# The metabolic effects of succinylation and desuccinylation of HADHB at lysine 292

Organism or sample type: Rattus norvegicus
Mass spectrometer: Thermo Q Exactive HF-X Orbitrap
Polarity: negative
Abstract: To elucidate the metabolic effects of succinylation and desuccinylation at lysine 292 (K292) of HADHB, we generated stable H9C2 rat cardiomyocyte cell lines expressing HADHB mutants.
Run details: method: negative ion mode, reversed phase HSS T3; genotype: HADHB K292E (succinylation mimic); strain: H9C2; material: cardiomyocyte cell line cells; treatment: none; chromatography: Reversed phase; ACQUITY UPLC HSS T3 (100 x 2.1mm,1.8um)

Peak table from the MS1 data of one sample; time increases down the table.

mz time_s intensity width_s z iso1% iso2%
241.1803 347 4.1e5 10 - - -
189.1125 347 3.4e6 4 - - -
329.2325 347 2.1e6 10 - - -
794.5481 347 7.3e5 20 - - -
621.3006 347 6.5e5 21 - - -
775.5992 347 5.6e5 7 - - -
321.2067 347 4.5e5 4 - - -
163.0391 348 1.5e6 5 - - -
201.1486 348 1.1e6 6 - - -
309.2793 348 4.8e5 23 - - -
229.1806 348 4.7e5 5 - - -
139.0391 348 4.2e5 5 - - -
492.3460 348 4.1e5 7 - - -
525.3065 349 1.4e6 32 - - -
159.9384 349 5.5e5 37 - - -
376.1767 350 9.6e5 3 - - -
132.8992 350 5.8e5 18 - - -
395.2185 350 5.5e5 11 - - -
285.2706 350 5.1e5 23 - - -
452.2771 350 4.1e5 27 - - -
258.1526 350 2.2e6 10 - - -
195.1382 350 2.1e6 6 - - -
546.2815 350 1.0e6 18 - - -
742.5395 350 1.0e6 15 - - -
619.2856 350 1.0e6 33 - - -
738.5365 350 6.6e5 22 - - -
724.5187 350 6.3e5 13 - - -
145.0608 350 4.1e5 10 - - -
522.2858 351 5.0e6 17 - - -
207.1020 351 3.2e6 4 - - -
197.1538 351 2.1e6 7 - - -
570.2846 351 8.5e5 25 - - -
481.3122 351 8.1e5 15 - - -
793.5753 351 7.4e5 21 - - -
377.2008 351 6.6e5 11 - - -
764.5373 352 2.1e6 21 1 44 -
285.2066 353 5.5e6 10 1 26 -
229.2140 353 1.6e6 100 - - -
751.5474 353 1.3e6 11 - - -
739.5394 353 1.3e6 10 - - -
243.0528 353 5.8e6 4 - - -
276.0360 353 4.0e6 4 - - -
149.0089 353 3.4e6 5 - - -
177.0373 353 3.0e6 4 - - -
227.0213 353 2.9e6 4 - - -
225.0055 353 2.7e6 5 - - -
321.0611 353 2.6e6 4 - - -
94.9796 353 1.9e6 9 - - -
243.0359 353 1.7e6 4 - - -
790.5582 354 4.8e6 19 - - -
217.0865 354 4.5e6 4 - - -
237.0581 354 4.0e6 4 - - -
844.6075 354 2.8e6 21 1 41 -
687.5467 354 2.4e6 14 - - -
238.0938 354 1.7e6 4 - - -
778.5642 354 1.6e6 7 - - -
597.3052 354 1.6e6 17 - - -
248.0797 354 8.5e5 14 - - -
582.3748 355 3.6e6 22 - - -
301.1206 355 2.0e6 7 - - -
199.1692 355 1.8e6 112 - - -
219.1021 356 5.5e6 3 - - -
234.9756 356 4.6e6 65 - - -
816.5758 356 2.4e6 17 - - -
737.5363 356 2.1e6 24 - - -
227.1641 356 1.9e6 5 - - -
329.2327 356 1.3e6 18 - - -
445.1846 356 2.4e6 14 - - -
791.5620 356 2.3e6 11 - - -
600.3238 356 1.4e6 34 - - -
229.0859 357 2.2e6 4 - - -
570.2847 357 1.3e6 6 - - -
512.2336 358 3.2e6 4 - - -
187.1333 358 3.0e6 7 - - -
311.1878 358 1.9e6 4 - - -
426.0196 358 1.4e6 5 - - -
188.9509 358 8.6e5 4 - - -
91.5165 359 5.5e6 4 - - -
511.2271 359 5.3e6 5 - - -
102.8293 359 5.2e6 5 - - -
529.2422 359 5.1e6 4 1 40 -
861.5919 359 5.1e6 3 1 47 -
860.6009 359 5.0e6 4 - - -
223.1329 359 4.8e6 6 - - -
407.2795 359 4.2e6 5 - - -
205.9016 359 3.7e6 4 - - -
91.6280 359 3.6e6 4 - - -
91.7360 359 3.6e6 4 - - -
103.0760 359 3.4e6 5 - - -
195.0442 359 3.3e6 52 - - -
99.9247 359 2.8e6 7 - - -
206.1526 359 2.7e6 4 - - -
501.3343 359 2.6e6 4 - - -
205.9136 359 2.2e6 4 - - -
250.1442 359 1.2e6 13 - - -
201.9567 359 9.1e5 4 - - -
96.9655 359 7.3e5 4 - - -
531.2607 359 2.4e6 6 - - -
446.2753 359 2.0e6 4 - - -
105.0181 359 1.6e6 15 - - -
249.1129 361 5.6e6 4 - - -
133.0647 361 2.5e6 3 - - -
281.2487 361 2.4e6 255 - - -
571.2876 361 1.7e6 23 - - -
285.1703 361 8.4e5 11 - - -
142.0499 362 1.2e6 14 - - -
298.0467 362 1.2e6 7 - - -
204.1318 362 5.4e6 4 - - -
309.1704 362 4.3e6 8 - - -
265.1649 362 2.5e6 5 - - -
311.2111 362 2.3e6 3 - - -
241.2165 362 1.9e6 27 - - -
191.0185 362 1.6e6 13 - - -
142.0194 362 1.6e6 28 - - -
193.0857 362 1.5e6 10 - - -
149.0085 362 1.5e6 6 - - -
243.0619 362 1.2e6 22 - - -
239.1645 363 2.7e6 6 - - -
255.1598 363 1.4e6 8 - - -
171.0655 363 1.2e6 14 - - -
132.9453 363 7.1e5 14 - - -
549.1025 364 1.4e6 5 - - -
180.0659 364 1.2e6 7 - - -
291.1243 364 1.1e6 4 - - -
159.1016 364 1.1e6 26 - - -
171.0267 364 9.8e5 7 - - -
516.2710 364 8.0e5 15 - - -
96.9589 365 5.7e6 19 - - -
155.8645 365 2.2e6 25 - - -
156.9899 365 1.6e6 30 - - -
99.0077 365 1.3e6 4 - - -
135.0441 365 1.1e6 22 - - -
213.1491 365 5.3e6 10 - - -
207.1023 365 1.7e6 5 - - -
203.1281 365 1.4e6 5 - - -
173.0812 365 1.3e6 36 - - -
392.1200 365 1.0e6 19 - - -
117.0180 366 5.9e6 5 - - -
505.2073 366 3.0e6 5 - - -
194.1179 366 2.7e6 5 - - -
269.1206 366 2.2e6 3 - - -
481.1642 366 2.1e6 6 - - -
345.1465 366 1.5e6 3 - - -
169.0859 366 1.1e6 17 - - -
326.1098 366 9.9e5 19 - - -
185.0812 366 8.2e5 26 - - -
131.0703 366 7.9e5 16 - - -
764.6101 366 7.4e5 16 - - -
96.9625 366 5.3e5 5 - - -
234.9757 367 1.4e6 13 - - -
155.0703 367 1.3e6 5 - - -
94.9240 367 9.6e5 19 - - -
88.0029 367 8.3e5 34 - - -
232.9745 367 8.1e5 16 - - -
137.0345 367 8.0e5 16 - - -
118.9683 367 6.7e5 6 - - -
151.0390 367 6.2e5 16 - - -
301.1199 367 5.9e5 6 - - -
201.1485 368 2.1e6 16 - - -
197.1537 368 4.7e5 6 - - -
257.1756 368 4.9e6 5 - - -
221.1535 368 4.3e6 4 - - -
283.1105 368 2.0e6 14 - - -
225.0508 368 1.4e6 10 - - -
447.1329 368 1.2e6 5 - - -
221.0667 368 8.4e5 20 - - -
850.5927 368 7.7e5 16 - - -
149.0459 368 6.6e5 9 - - -
141.0089 368 6.4e5 8 - - -
331.1219 368 6.0e5 5 - - -
582.3750 369 4.0e6 33 1 38 -
153.8677 369 2.9e6 27 - - -
846.6126 369 2.7e6 14 - - -
814.5619 369 8.6e5 16 - - -
333.1189 369 8.4e5 16 - - -
207.1378 370 1.1e6 5 - - -
117.0546 370 9.7e5 19 - - -
869.6009 370 7.6e5 6 - - -
159.0650 370 7.5e5 28 - - -
272.1682 370 7.3e5 10 - - -
122.0316 370 7.2e5 18 - - -
265.1813 370 6.3e5 8 - - -
157.0496 370 6.3e5 11 - - -
113.0596 370 5.6e5 7 - - -
687.5458 371 2.1e6 31 - - -
869.6117 371 1.6e6 4 - - -
239.0474 371 1.5e6 5 - - -
546.2814 371 1.4e6 29 - - -
485.6809 371 6.9e5 15 - - -
329.1974 371 6.9e5 6 - - -
166.0501 371 6.2e5 9 - - -
753.5531 371 5.6e5 8 - - -
270.2070 371 5.3e5 6 - - -
298.1657 371 5.3e6 4 1 13 -
209.1539 371 2.4e6 10 - - -
176.1435 371 1.6e6 5 - - -
738.5365 371 1.0e6 10 - - -
226.0258 371 8.7e5 7 - - -
177.0393 371 8.7e5 7 - - -
542.2333 371 8.6e5 4 - - -
